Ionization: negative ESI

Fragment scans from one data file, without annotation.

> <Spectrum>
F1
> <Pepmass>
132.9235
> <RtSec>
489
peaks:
    (115.9208 999)
    (132.9235 89)
//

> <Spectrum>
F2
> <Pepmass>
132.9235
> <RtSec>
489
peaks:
    (115.9209 999)
    (132.9236 86)
//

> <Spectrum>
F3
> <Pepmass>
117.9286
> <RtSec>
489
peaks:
    (100.9259 162)
    (101.9239 32)
    (117.9284 999)
//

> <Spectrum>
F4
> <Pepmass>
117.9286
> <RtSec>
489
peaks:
    (100.9261 154)
    (101.9241 32)
    (117.9287 999)
//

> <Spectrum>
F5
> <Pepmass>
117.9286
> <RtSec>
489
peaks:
    (100.9260 165)
    (101.9241 29)
    (117.9287 999)
//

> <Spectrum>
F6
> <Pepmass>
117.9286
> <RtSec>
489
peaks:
    (100.9261 154)
    (101.9241 26)
    (117.9287 999)
//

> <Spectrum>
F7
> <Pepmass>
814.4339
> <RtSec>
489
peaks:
    (814.4340 999)
//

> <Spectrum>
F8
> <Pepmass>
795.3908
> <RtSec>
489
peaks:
    (78.9589 67)
    (178.8843 119)
    (180.9000 52)
    (196.8949 999)
    (795.3909 684)
//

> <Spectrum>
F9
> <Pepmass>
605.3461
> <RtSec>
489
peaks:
    (171.1027 999)
    (255.2330 372)
    (605.3460 767)
//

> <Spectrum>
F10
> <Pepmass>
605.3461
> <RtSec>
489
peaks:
    (171.1027 999)
    (255.2329 349)
    (605.3458 766)
//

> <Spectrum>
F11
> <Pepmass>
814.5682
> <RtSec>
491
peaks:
    (255.2328 468)
    (279.2329 449)
    (768.5636 999)
//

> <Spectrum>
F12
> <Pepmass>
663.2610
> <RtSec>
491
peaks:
    (178.8845 122)
    (180.9002 56)
    (196.8950 999)
    (663.2613 639)
//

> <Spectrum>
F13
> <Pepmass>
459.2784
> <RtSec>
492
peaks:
    (79.9574 675)
    (99.0816 79)
    (179.0385 999)
//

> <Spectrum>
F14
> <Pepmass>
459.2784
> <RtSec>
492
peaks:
    (79.9572 766)
    (179.0385 999)
    (373.1846 149)
//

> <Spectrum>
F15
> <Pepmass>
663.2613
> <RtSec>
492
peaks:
    (178.8840 131)
    (180.8997 52)
    (196.8947 999)
    (663.2617 574)
//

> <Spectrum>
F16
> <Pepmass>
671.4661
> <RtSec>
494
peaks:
    (671.4661 999)
//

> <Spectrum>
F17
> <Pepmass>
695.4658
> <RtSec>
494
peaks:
    (695.4658 999)
//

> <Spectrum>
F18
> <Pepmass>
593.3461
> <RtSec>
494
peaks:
    (589.3513 228)
    (593.3461 999)
//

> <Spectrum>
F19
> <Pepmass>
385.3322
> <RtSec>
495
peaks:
    (72.9929 308)
    (385.3327 999)
//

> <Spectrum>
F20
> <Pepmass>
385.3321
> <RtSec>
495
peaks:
    (385.3320 999)
//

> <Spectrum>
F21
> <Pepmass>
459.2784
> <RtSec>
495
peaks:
    (79.9572 93)
    (179.0385 999)
//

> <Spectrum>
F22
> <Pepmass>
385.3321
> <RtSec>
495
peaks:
    (72.9930 138)
    (385.3325 999)
//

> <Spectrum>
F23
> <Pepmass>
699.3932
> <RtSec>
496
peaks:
    (78.9590 999)
    (152.9958 541)
    (283.2640 423)
    (627.4396 462)
//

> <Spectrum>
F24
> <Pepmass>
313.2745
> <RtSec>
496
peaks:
    (313.2745 999)
//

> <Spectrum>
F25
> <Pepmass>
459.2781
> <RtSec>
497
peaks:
    (79.9571 85)
    (179.0384 999)
//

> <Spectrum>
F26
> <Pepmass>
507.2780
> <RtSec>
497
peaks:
    (96.9601 327)
    (507.2787 999)
//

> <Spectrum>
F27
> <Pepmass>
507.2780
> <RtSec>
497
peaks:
    (96.9602 408)
    (435.3034 29)
    (507.2786 999)
//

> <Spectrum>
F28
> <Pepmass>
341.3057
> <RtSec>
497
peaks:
    (341.3057 999)
//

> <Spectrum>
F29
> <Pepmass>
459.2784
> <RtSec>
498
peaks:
    (179.0382 340)
    (459.2784 999)
//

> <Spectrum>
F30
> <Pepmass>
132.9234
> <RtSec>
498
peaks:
    (115.9208 999)
    (132.9235 97)
//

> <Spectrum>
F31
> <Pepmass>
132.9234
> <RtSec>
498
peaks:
    (115.9207 999)
    (132.9234 94)
//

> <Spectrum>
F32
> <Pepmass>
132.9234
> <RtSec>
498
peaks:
    (115.9207 999)
    (132.9234 88)
//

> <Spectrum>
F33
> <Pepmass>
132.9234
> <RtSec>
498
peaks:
    (115.9208 999)
    (132.9235 97)
//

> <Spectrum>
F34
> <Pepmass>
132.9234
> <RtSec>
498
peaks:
    (115.9208 999)
    (132.9235 92)
//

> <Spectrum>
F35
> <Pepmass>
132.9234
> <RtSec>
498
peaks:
    (115.9208 999)
    (132.9235 96)
//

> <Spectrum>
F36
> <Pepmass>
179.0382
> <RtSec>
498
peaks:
    (79.9572 623)
    (179.0386 999)
//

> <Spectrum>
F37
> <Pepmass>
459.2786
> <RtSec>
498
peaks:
    (79.9573 105)
    (179.0385 999)
//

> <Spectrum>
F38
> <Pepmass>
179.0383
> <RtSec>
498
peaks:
    (79.9573 569)
    (179.0386 999)
//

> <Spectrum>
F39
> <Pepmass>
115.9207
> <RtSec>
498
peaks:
    (99.9258 169)
    (115.9208 999)
//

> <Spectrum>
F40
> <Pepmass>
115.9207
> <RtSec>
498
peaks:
    (99.9258 179)
    (115.9207 999)
//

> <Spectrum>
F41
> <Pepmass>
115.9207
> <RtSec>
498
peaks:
    (99.9258 191)
    (115.9207 999)
//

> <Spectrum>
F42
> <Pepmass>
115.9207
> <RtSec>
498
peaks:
    (99.9258 174)
    (115.9207 999)
//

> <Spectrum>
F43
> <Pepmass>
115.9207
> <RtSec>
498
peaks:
    (99.9258 180)
    (115.9207 999)
//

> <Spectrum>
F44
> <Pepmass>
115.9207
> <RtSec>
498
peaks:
    (99.9258 175)
    (115.9208 999)
//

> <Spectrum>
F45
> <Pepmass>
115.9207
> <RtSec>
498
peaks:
    (99.9258 196)
    (115.9207 999)
//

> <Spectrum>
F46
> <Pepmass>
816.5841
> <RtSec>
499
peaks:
    (816.5842 999)
//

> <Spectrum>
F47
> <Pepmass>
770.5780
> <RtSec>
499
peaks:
    (770.5782 999)
//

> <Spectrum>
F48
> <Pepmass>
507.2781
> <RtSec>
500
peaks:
    (507.2780 999)
//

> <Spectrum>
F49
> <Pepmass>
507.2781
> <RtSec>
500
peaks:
    (96.9602 425)
    (507.2788 999)
//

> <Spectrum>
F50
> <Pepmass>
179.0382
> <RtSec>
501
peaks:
    (179.0383 999)
//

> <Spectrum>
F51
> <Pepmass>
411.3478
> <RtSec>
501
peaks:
    (411.3478 999)
//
